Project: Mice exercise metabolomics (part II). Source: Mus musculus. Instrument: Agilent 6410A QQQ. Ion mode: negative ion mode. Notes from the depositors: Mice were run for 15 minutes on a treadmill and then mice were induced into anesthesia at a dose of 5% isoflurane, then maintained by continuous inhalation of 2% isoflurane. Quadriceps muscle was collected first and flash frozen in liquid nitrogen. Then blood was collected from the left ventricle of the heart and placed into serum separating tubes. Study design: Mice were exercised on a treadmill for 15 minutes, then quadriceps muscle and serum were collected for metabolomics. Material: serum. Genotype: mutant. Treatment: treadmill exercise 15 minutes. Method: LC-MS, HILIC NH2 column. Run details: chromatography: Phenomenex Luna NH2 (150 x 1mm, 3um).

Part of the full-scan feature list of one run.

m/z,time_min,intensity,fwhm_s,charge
281.249,1.99,1.2e4,11,1
677.533,1.99,1.2e4,13,1
627.522,1.99,1.2e4,13,1
396.349,1.99,1.1e4,15,1
836.546,1.99,9.2e3,14,1
701.530,1.99,8.3e3,10,1
417.322,1.99,7.9e3,16,1
725.534,1.99,7.3e3,13,1
703.546,1.99,7.3e3,13,-
804.574,1.99,7.1e3,12,1
680.569,1.99,7.0e3,13,-
880.576,1.99,6.4e3,11,1
675.510,1.99,6.0e3,13,-
279.233,1.99,5.3e3,13,-
596.527,1.99,4.6e3,15,1
309.224,1.99,4.6e3,11,1
646.614,1.99,4.5e3,12,1
767.536,1.99,4.2e3,14,-
708.647,1.99,3.7e3,15,1
336.328,2.00,9.0e4,14,1
624.558,2.00,6.9e4,15,1
564.537,2.00,3.8e4,12,1
255.234,2.00,2.1e4,14,1
706.634,2.00,8.8e3,16,1
682.588,2.00,8.5e3,16,1
283.264,2.00,7.8e3,27,-
727.551,2.00,6.7e3,11,1
622.543,2.00,6.4e3,17,1
681.570,2.00,5.1e3,13,-
461.292,2.00,5.0e3,17,1
435.287,2.00,4.1e3,16,-
389.291,2.02,5.1e3,20,-
610.543,2.02,4.7e3,17,1
445.188,2.04,5.6e3,29,-
818.554,2.37,6.1e3,9,-
817.540,2.39,4.6e3,7,-
958.973,2.42,4.4e3,16,1
119.036,2.45,5.0e3,25,-
955.973,2.47,6.5e4,17,1
996.012,2.47,1.1e4,20,1
978.978,2.47,8.5e3,24,-
235.181,2.47,7.7e3,6,-
554.344,2.50,3.0e4,5,1
264.160,2.50,2.7e4,5,1
626.346,2.50,1.6e4,5,1
530.301,2.50,1.3e4,5,1
121.040,2.50,1.2e4,30,-
582.372,2.50,8.8e3,6,1
580.354,2.50,7.6e3,4,1
578.332,2.50,6.0e3,5,-
826.554,2.50,3.9e3,5,1
822.576,2.50,3.7e3,7,1
864.577,2.52,1.5e5,5,1
818.586,2.52,6.8e4,4,1
794.556,2.52,2.4e4,11,1
804.561,2.52,1.8e4,6,1
892.605,2.52,1.3e4,5,1
556.326,2.52,1.1e4,5,1
602.320,2.52,9.0e3,4,-
850.567,2.52,8.8e3,5,1
862.562,2.52,8.2e3,4,-
890.590,2.52,8.1e3,5,1
802.560,2.52,7.8e3,9,-
848.597,2.52,5.3e3,4,1
871.681,2.52,5.1e3,4,-
888.577,2.52,4.9e3,5,-
780.560,2.52,4.7e3,6,1
480.309,2.52,4.5e3,6,-
800.551,2.52,3.7e3,10,1
838.539,2.54,4.3e4,7,1
814.541,2.54,7.3e3,8,1
836.525,2.55,5.5e4,6,1
812.524,2.55,1.0e4,7,1
835.517,2.55,4.5e3,6,-
790.541,2.57,1.2e6,7,1
788.525,2.57,3.2e5,7,1
774.544,2.57,2.9e5,8,1
772.530,2.57,2.1e5,6,1
786.509,2.57,1.5e5,7,1
770.516,2.57,2.7e4,6,1
810.508,2.57,1.1e4,7,1
327.232,2.57,9.8e3,7,1
762.510,2.59,8.3e5,6,1
746.514,2.59,6.6e5,6,1
766.539,2.59,1.4e5,8,1
738.509,2.59,5.2e4,7,1
760.511,2.59,4.1e4,5,1
722.513,2.59,4.0e4,7,1
784.495,2.59,7.2e3,7,1
720.498,2.59,4.2e3,7,1
742.539,2.60,2.9e4,7,1
726.544,2.60,2.0e4,8,1
700.528,2.60,1.8e4,8,1
714.509,2.60,1.4e4,7,1
728.557,2.60,1.1e4,9,1
698.513,2.60,7.3e3,7,1
734.481,2.60,6.6e3,6,1
745.550,2.60,4.3e3,6,-
716.523,2.62,1.2e4,8,1
825.604,2.85,1.0e4,7,1
